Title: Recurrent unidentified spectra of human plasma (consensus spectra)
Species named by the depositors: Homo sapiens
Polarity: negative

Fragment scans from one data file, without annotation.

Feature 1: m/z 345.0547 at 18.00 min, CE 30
112.985, 0.028
209.079, 1.000
210.083, 0.085
276.993, 0.075
277.067, 0.038

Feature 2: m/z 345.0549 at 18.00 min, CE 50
141.092, 0.110
179.069, 0.021
181.085, 0.267
183.100, 0.123
209.080, 1.000
210.083, 0.095
233.004, 0.065
234.921, 0.063
277.007, 0.036

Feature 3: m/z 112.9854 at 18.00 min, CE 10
68.995, 1.000
112.985, 0.618

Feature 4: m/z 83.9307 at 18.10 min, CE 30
68.001, 0.015
81.034, 0.007
83.930, 1.000

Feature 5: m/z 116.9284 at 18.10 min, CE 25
71.050, 0.021
99.926, 0.373
116.928, 1.000

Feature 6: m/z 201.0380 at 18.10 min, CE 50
57.975, 0.037
87.008, 0.021
89.024, 1.000
90.027, 0.024
99.925, 0.041

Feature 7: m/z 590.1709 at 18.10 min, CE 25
59.014, 0.023
75.009, 0.023
85.029, 0.021
112.985, 0.029
113.025, 0.090
174.956, 0.030
175.025, 0.037
193.036, 0.114
203.002, 0.022
304.914, 0.024
318.907, 0.043
322.090, 0.029
340.101, 0.104
454.132, 0.025
516.133, 1.000
517.136, 0.148
590.169, 0.247

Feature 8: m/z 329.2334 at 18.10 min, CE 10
146.923, 0.017
192.928, 0.033
261.038, 0.009
261.097, 0.010
329.233, 1.000

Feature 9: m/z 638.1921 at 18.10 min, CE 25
112.985, 0.039
113.024, 0.057
174.956, 0.082
175.024, 0.034
193.035, 0.130
203.002, 0.049
242.943, 0.030
301.090, 0.217
304.914, 0.151
375.127, 0.036
434.871, 0.095
443.135, 0.030
477.122, 1.000
478.126, 0.124
551.159, 0.394
552.163, 0.065
564.154, 0.083
638.192, 0.059

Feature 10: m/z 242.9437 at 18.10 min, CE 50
90.971, 0.040
118.966, 1.000
119.050, 0.085
132.982, 0.021
146.961, 0.509
163.040, 0.022

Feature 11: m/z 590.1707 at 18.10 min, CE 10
102.956, 0.013
112.985, 0.025
174.956, 0.005
193.034, 0.016
203.001, 0.021
233.946, 0.006
235.925, 0.016
242.943, 0.013
516.132, 0.067
590.169, 1.000

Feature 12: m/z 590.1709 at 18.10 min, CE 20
112.985, 0.044
113.024, 0.063
145.930, 0.019
174.956, 0.038
175.024, 0.027
193.035, 0.104
203.002, 0.054
304.913, 0.040
318.907, 0.019
340.101, 0.027
516.133, 0.933
517.136, 0.125
590.170, 1.000

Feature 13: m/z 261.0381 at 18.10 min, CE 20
84.990, 0.023
102.933, 0.097
113.021, 0.046
121.029, 0.066
121.066, 0.076
130.939, 0.026
146.923, 0.080
148.955, 0.025
149.061, 0.086
172.977, 0.059
173.870, 0.064
190.987, 0.022
191.881, 0.035
193.050, 1.000
194.054, 0.079

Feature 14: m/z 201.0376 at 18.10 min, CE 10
89.024, 1.000
90.027, 0.024
201.037, 0.774

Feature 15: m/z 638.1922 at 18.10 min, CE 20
102.956, 0.046
112.985, 0.102
174.956, 0.102
175.024, 0.036
193.035, 0.087
203.001, 0.086
242.943, 0.081
301.090, 0.072
304.914, 0.130
375.126, 0.048
434.872, 0.289
462.160, 0.048
477.122, 0.783
478.125, 0.106
551.159, 1.000
552.162, 0.156
564.154, 0.214
638.190, 0.542

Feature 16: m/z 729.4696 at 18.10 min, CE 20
89.023, 0.017
102.955, 0.057
112.984, 0.073
157.010, 0.018
174.955, 0.027
693.491, 0.451
694.494, 0.168
729.468, 1.000

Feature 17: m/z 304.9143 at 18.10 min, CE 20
146.961, 0.090
174.956, 1.000
175.959, 0.025

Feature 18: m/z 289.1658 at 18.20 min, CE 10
126.905, 0.016
174.956, 0.007
289.165, 1.000

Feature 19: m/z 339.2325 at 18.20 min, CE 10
174.955, 0.014
190.927, 0.007
203.013, 0.013
209.926, 0.014
270.991, 0.008
271.049, 0.023
271.901, 0.011
292.905, 0.025
292.973, 0.016
294.866, 0.009
310.915, 0.026
321.085, 0.025
339.232, 1.000

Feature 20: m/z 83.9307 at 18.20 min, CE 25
68.001, 0.010
81.034, 0.008
83.931, 1.000

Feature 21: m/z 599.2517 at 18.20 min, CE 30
239.119, 0.049
241.098, 0.165
255.114, 1.000
255.150, 0.187
256.122, 0.399
257.130, 0.135
299.140, 0.137
300.112, 0.165
301.119, 0.057

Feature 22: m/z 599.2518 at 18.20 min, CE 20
255.114, 1.000
256.119, 0.116
257.130, 0.035
299.140, 0.173
300.112, 0.262
301.119, 0.112

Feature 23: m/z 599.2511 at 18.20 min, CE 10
255.113, 1.000
256.117, 0.077
299.103, 0.056
299.139, 0.049
300.111, 0.116
301.119, 0.084
599.250, 0.675

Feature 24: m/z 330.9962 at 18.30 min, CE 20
104.929, 0.032
148.919, 0.047
172.977, 0.051
190.987, 0.026
194.924, 0.023
217.003, 0.030
218.982, 0.264
234.932, 0.035
235.013, 0.034
263.008, 1.000
264.012, 0.052

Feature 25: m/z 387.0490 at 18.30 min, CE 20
126.904, 0.022
137.024, 0.207
183.044, 0.078
226.920, 0.027
226.993, 0.029
227.034, 1.000
228.038, 0.107
259.024, 0.021
327.967, 0.068
328.970, 0.037
341.001, 0.027
343.059, 0.039
387.047, 0.174

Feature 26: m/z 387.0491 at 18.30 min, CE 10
126.904, 0.011
137.024, 0.066
183.045, 0.010
226.920, 0.027
226.993, 0.016
227.034, 0.403
228.038, 0.041
259.024, 0.013
319.006, 0.019
319.022, 0.011
327.967, 0.063
328.970, 0.036
341.001, 0.041
342.005, 0.012
343.058, 0.012
387.048, 1.000

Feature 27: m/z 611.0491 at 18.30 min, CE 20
111.007, 0.027
137.023, 0.036
313.002, 0.174
327.967, 0.034
334.984, 0.266
335.988, 0.027
451.034, 1.000
452.037, 0.154
473.015, 0.089

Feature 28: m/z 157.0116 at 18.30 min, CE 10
89.024, 1.000
155.046, 0.032

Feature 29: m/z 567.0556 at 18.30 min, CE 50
93.034, 0.086
137.024, 0.316
171.045, 0.153
183.045, 0.135
184.053, 1.000
199.040, 0.376
207.042, 0.078
228.042, 0.209
237.017, 0.108
243.030, 0.136
249.017, 0.090
251.032, 0.143
265.012, 0.109
274.063, 0.081
283.977, 0.458
295.023, 0.085
327.967, 0.431
334.985, 0.095

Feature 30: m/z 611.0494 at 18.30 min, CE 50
93.034, 0.050
111.008, 0.044
137.024, 0.131
183.045, 0.066
243.034, 0.739
244.037, 0.068
249.017, 0.084
269.013, 1.000
270.016, 0.083
283.977, 0.027
287.024, 0.064
299.014, 0.071
309.005, 0.191
310.009, 0.027
313.003, 0.831
314.006, 0.074
334.985, 0.225
335.987, 0.049

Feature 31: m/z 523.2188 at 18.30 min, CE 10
137.023, 0.024
243.029, 0.016
272.031, 0.009
283.021, 0.012
295.022, 0.022
327.967, 0.009
363.010, 0.056
363.050, 0.085
364.053, 0.012
385.032, 0.021
403.043, 0.032
412.928, 0.009
454.914, 0.008
455.033, 0.031
476.975, 0.016
477.015, 0.055
478.018, 0.016
523.218, 1.000

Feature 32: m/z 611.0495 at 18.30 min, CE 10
111.008, 0.021
297.037, 0.024
451.034, 1.000
452.037, 0.135
472.003, 0.023
473.016, 0.237
474.019, 0.037
611.055, 0.117

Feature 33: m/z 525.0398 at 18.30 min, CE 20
137.023, 0.327
297.037, 1.000
298.041, 0.122
327.967, 0.112
457.925, 0.044

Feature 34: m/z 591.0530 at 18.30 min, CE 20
137.023, 0.411
227.034, 1.000
228.038, 0.097
272.032, 0.149
273.040, 0.089
295.022, 0.452
296.026, 0.063
297.038, 0.519
298.041, 0.056
313.003, 0.087
327.967, 0.171
363.010, 0.050
387.048, 0.316
388.052, 0.052
412.928, 0.057
431.038, 0.190
453.017, 0.056
522.997, 0.066

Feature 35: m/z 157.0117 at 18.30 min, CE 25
89.024, 1.000
99.925, 0.026
102.043, 0.027
117.912, 0.035
128.062, 0.021
129.034, 0.033
129.071, 0.045
130.037, 0.052
155.045, 0.117

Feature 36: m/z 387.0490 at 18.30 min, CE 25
126.904, 0.027
137.024, 0.260
183.044, 0.220
226.920, 0.035
226.993, 0.030
227.034, 1.000
228.038, 0.106
319.005, 0.026
327.967, 0.080
328.969, 0.037
341.001, 0.022
343.059, 0.052
360.947, 0.023
387.047, 0.099

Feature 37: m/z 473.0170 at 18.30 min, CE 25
137.023, 0.026
313.003, 0.232
314.006, 0.031
334.984, 1.000
335.988, 0.143

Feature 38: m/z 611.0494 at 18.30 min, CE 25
111.008, 0.062
137.023, 0.074
293.006, 0.031
295.022, 0.029
299.014, 0.034
313.002, 1.000
314.006, 0.088
327.967, 0.065
334.984, 0.519
335.988, 0.079
451.034, 0.905
452.038, 0.132
472.004, 0.028
473.008, 0.039

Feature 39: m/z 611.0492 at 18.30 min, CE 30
111.008, 0.023
137.024, 0.043
293.005, 0.028
299.013, 0.023
313.002, 1.000
314.006, 0.089
327.967, 0.031
334.984, 0.264
335.988, 0.033
451.034, 0.176
452.038, 0.030

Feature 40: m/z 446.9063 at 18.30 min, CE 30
146.961, 0.028
174.956, 1.000
175.959, 0.027
242.944, 0.120
310.871, 0.075

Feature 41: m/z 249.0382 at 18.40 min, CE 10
112.985, 0.141
137.024, 1.000
138.027, 0.059
152.978, 0.024
154.973, 0.024
249.038, 0.445

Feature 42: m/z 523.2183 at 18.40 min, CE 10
304.914, 0.006
386.894, 0.006
455.107, 0.008
523.217, 1.000

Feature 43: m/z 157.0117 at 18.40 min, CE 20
89.024, 1.000
99.925, 0.022
155.045, 0.046

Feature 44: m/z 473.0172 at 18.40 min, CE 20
313.002, 0.161
314.006, 0.020
334.984, 1.000
335.988, 0.142

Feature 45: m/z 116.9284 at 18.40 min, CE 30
71.050, 0.092
99.926, 0.856
116.928, 1.000

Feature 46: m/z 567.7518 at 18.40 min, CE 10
378.094, 0.005
430.857, 0.005
558.748, 0.008
567.751, 1.000

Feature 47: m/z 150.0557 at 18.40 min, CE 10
89.024, 0.007
108.045, 0.006
150.056, 1.000

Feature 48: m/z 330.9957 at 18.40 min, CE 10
148.918, 0.021
194.923, 0.037
218.981, 0.185
263.008, 1.000
264.011, 0.054
330.995, 0.114

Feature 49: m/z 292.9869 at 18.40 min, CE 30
57.976, 0.068
89.025, 1.000
90.027, 0.022
112.986, 0.073
156.999, 0.023
157.012, 0.170
180.912, 0.041
224.938, 0.032

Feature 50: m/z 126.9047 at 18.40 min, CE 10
125.873, 0.017
126.019, 0.006
126.100, 0.007
126.881, 0.016
126.905, 1.000
127.015, 0.018
127.040, 0.011
127.076, 0.005
127.112, 0.008

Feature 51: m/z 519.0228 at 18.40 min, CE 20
137.024, 0.044
313.003, 0.406
314.006, 0.039
327.967, 0.053
334.985, 1.000
335.988, 0.157
359.008, 0.632
360.011, 0.073
451.034, 0.389
452.037, 0.083
473.016, 0.209
474.020, 0.036

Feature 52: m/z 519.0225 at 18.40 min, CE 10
327.967, 0.035
334.984, 0.073
359.008, 0.555
360.011, 0.072
380.989, 0.089
451.034, 0.414
452.038, 0.087
473.016, 1.000
474.019, 0.199
519.022, 0.149

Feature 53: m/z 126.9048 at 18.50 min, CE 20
83.930, 0.007
126.905, 1.000

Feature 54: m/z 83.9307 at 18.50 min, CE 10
82.953, 0.006
82.989, 0.010
83.025, 0.118
83.050, 0.013
83.930, 1.000

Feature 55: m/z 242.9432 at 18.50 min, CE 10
174.956, 1.000
175.959, 0.031

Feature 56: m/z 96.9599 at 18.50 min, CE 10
78.959, 0.010
96.960, 1.000

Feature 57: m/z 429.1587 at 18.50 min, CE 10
88.987, 0.009
225.897, 0.014
429.158, 1.000

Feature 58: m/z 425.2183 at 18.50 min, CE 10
137.023, 0.029
226.993, 0.014
266.045, 0.023
288.963, 0.052
297.037, 0.037
334.983, 0.005
356.951, 0.145
356.991, 0.016
381.060, 0.022
407.206, 0.006
425.217, 1.000

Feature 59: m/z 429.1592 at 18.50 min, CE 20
157.012, 0.013
349.202, 0.022
383.204, 0.012
429.159, 1.000

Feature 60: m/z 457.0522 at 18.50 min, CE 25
137.024, 1.000
138.027, 0.066
296.026, 0.026
297.038, 0.412
298.041, 0.061
319.007, 0.024
327.967, 0.235
